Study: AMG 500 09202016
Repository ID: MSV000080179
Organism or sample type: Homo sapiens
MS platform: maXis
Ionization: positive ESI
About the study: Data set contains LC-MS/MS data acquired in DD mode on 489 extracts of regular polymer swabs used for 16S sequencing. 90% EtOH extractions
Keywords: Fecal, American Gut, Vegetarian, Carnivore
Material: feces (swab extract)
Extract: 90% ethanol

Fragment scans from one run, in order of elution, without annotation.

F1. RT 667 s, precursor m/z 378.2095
138.985,52
151.989,54
194.038,46
227.204,49
244.963,49
313.141,49
313.818,47
333.150,63
335.171,184
336.163,79
336.185,64
337.182,182
353.188,92
353.834,54
354.195,134
355.193,1000
356.198,219
357.193,151

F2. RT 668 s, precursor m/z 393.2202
87.976,128
149.022,313
165.971,138
227.201,188
271.894,157
318.873,160
325.141,160
327.169,288
329.179,483
345.205,169
347.189,1000
348.204,154
348.876,301
362.391,232
364.801,166
365.192,592
371.182,132
378.829,213

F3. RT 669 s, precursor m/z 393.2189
138.981,172
149.022,287
167.040,172
191.004,194
252.084,189
271.800,138
308.141,135
325.144,144
327.160,214
329.175,628
345.204,158
347.187,921
348.189,186
348.879,132
352.207,135
365.198,1000
387.245,141
393.219,558

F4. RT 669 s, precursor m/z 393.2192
149.024,159
177.029,109
253.075,136
256.882,181
308.876,139
311.171,141
320.935,107
327.165,151
329.177,446
330.187,161
345.188,151
347.189,1000
348.195,340
365.201,834
369.905,117
370.200,169
391.255,129
393.224,141

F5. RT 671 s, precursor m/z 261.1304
86.097,87
112.077,95
126.959,84
154.898,106
162.923,71
170.944,71
175.007,128
179.900,95
201.045,128
210.012,98
219.937,74
229.041,98
231.846,112
237.933,84
241.105,87
254.891,95
257.943,84
261.131,1000

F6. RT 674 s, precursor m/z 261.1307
104.943,80
109.080,185
124.978,127
135.117,135
142.003,105
162.922,76
164.988,109
168.931,116
171.089,138
172.991,120
183.103,127
184.987,113
207.049,95
214.022,105
219.044,91
219.939,124
258.862,109
261.133,1000

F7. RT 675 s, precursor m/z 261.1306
84.962,117
129.017,122
145.018,92
153.976,81
166.098,92
167.000,86
186.933,164
195.959,106
198.901,103
219.930,75
221.917,103
236.014,103
238.943,97
238.978,111
241.893,78
254.959,125
259.116,89
261.130,1000

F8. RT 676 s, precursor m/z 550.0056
74.933,155
102.125,166
115.957,231
116.959,235
133.968,1000
151.980,318
155.979,162
211.195,199
229.924,159
247.930,549
302.828,181
384.775,267
470.989,249
510.787,249
526.009,285
526.997,845
527.995,325
536.983,426

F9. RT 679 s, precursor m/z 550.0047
94.903,163
115.960,523
133.967,1000
151.979,565
219.018,167
258.912,247
310.847,167
321.932,184
347.918,176
367.902,226
432.965,230
452.869,209
470.806,167
498.422,184
526.992,925
527.509,276
531.510,205
537.086,176

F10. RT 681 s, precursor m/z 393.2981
86.094,44
112.125,52
120.089,47
149.022,86
153.953,63
167.034,103
219.098,79
241.925,46
291.176,44
329.169,82
347.187,153
347.981,50
354.891,54
360.977,52
366.208,63
367.195,51
391.205,47
393.296,1000

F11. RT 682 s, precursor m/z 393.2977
115.960,58
130.978,56
146.978,48
149.025,153
149.133,37
180.898,51
185.009,40
200.169,36
281.173,61
321.878,37
331.979,39
342.861,39
347.189,163
359.303,53
365.202,106
369.028,37
389.242,39
393.295,1000

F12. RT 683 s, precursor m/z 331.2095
116.967,122
124.089,78
127.033,75
127.862,75
133.983,65
149.124,68
178.060,86
178.979,117
189.117,81
198.901,65
207.125,62
227.204,68
230.072,65
231.999,65
308.903,88
329.189,158
329.227,96
331.210,1000

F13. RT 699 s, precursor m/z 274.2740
88.073,100
101.022,120
168.927,92
201.125,69
218.875,38
231.156,51
255.249,92
256.264,258
274.271,1000

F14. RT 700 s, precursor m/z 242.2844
236.883,101
242.283,1000

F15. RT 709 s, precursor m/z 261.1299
113.965,151
133.068,172
137.961,155
147.091,116
161.106,113
187.112,169
227.202,70
231.893,109
233.927,137
242.164,88
259.109,67
261.133,1000

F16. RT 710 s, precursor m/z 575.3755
81.070,35
110.038,27
115.963,33
117.085,34
123.111,37
133.084,35
228.944,31
229.224,44
283.263,69
313.286,33
345.189,43
373.008,33
456.747,28
486.335,38
536.469,45
554.905,31
573.377,50
575.377,1000

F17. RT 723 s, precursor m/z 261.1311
98.065,104
107.085,75
123.083,120
171.096,104
215.080,78
224.103,136
241.859,49
249.912,97
259.249,123
261.130,1000

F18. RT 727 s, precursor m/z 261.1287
100.074,177
133.976,236
185.049,108
202.011,138
218.115,54
236.880,158
248.916,167
251.901,182
261.131,1000

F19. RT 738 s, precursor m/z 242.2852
85.099,107
129.990,34
145.049,70
242.282,1000

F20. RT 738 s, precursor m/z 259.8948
135.054,542
142.078,583
166.075,1000
185.876,750
199.875,458
201.074,688
203.876,583
208.884,417
212.165,312
225.878,458
230.249,646
230.939,521
231.895,438
234.912,396
236.869,229
253.911,750
258.134,438
259.893,521

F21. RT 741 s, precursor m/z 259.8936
145.060,763
199.165,947
208.879,1000
231.902,947
236.872,842
249.904,526
254.871,737
258.244,895

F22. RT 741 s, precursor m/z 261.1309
105.069,127
147.069,102
171.069,122
204.126,102
207.879,110
208.881,331
231.904,65
232.894,45
238.863,82
251.919,135
254.901,265
261.127,1000

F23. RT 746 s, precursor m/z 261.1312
90.949,98
107.045,68
113.960,71
116.970,126
119.980,96
125.966,104
132.079,85
134.998,93
167.000,104
177.974,96
184.997,93
199.175,82
226.894,156
233.902,128
236.885,79
237.879,107
249.914,74
261.128,1000

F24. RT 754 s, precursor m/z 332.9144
118.875,213
134.071,154
151.151,167
152.903,154
167.883,158
176.876,167
178.885,183
196.881,154
198.894,154
202.895,292
204.892,300
228.875,529
256.844,229
284.881,858
285.881,242
286.883,1000
288.888,246
331.208,442

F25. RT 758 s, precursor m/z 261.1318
79.055,116
102.968,162
121.028,177
131.993,106
151.932,222
157.983,66
162.915,202
194.015,167
208.879,121
213.966,121
217.015,136
221.898,167
226.900,197
228.274,247
231.901,177
261.129,1000

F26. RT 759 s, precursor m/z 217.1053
81.068,53
84.960,80
116.970,53
131.973,80
150.935,57
150.983,60
151.951,106
153.004,80
169.958,37
171.943,41
176.949,69
183.100,78
186.023,71
194.992,51
201.934,76
205.928,80
207.015,80
217.102,1000

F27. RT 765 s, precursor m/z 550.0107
113.963,235
115.959,514
133.969,1000
151.980,235
155.980,163
174.005,167
245.949,175
247.931,558
268.916,175
299.928,167
335.176,199
394.819,167
418.874,195
434.676,167
473.473,183
484.417,219
496.496,227
526.988,383

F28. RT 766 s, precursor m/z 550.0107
115.960,558
133.970,814
135.966,216
137.966,271
151.980,1000
179.056,196
230.077,216
245.944,246
247.932,276
272.864,196
283.898,201
362.879,246
435.973,236
446.157,216
496.480,241
526.997,482
544.043,241
545.253,226

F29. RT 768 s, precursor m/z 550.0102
113.954,146
115.957,121
133.969,1000
151.020,141
151.979,124
246.949,135
247.941,129
250.912,115
405.942,118
432.018,157
453.964,115
481.489,126
526.943,132
526.993,264
527.493,225
528.002,149
538.484,124
538.812,126

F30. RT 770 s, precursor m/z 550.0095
81.074,136
90.949,109
115.958,298
125.961,109
130.081,122
133.968,1000
151.035,109
151.979,465
212.915,223
229.919,112
245.931,149
247.930,178
291.319,109
341.961,112
407.266,120
461.819,120
502.606,114
526.997,434
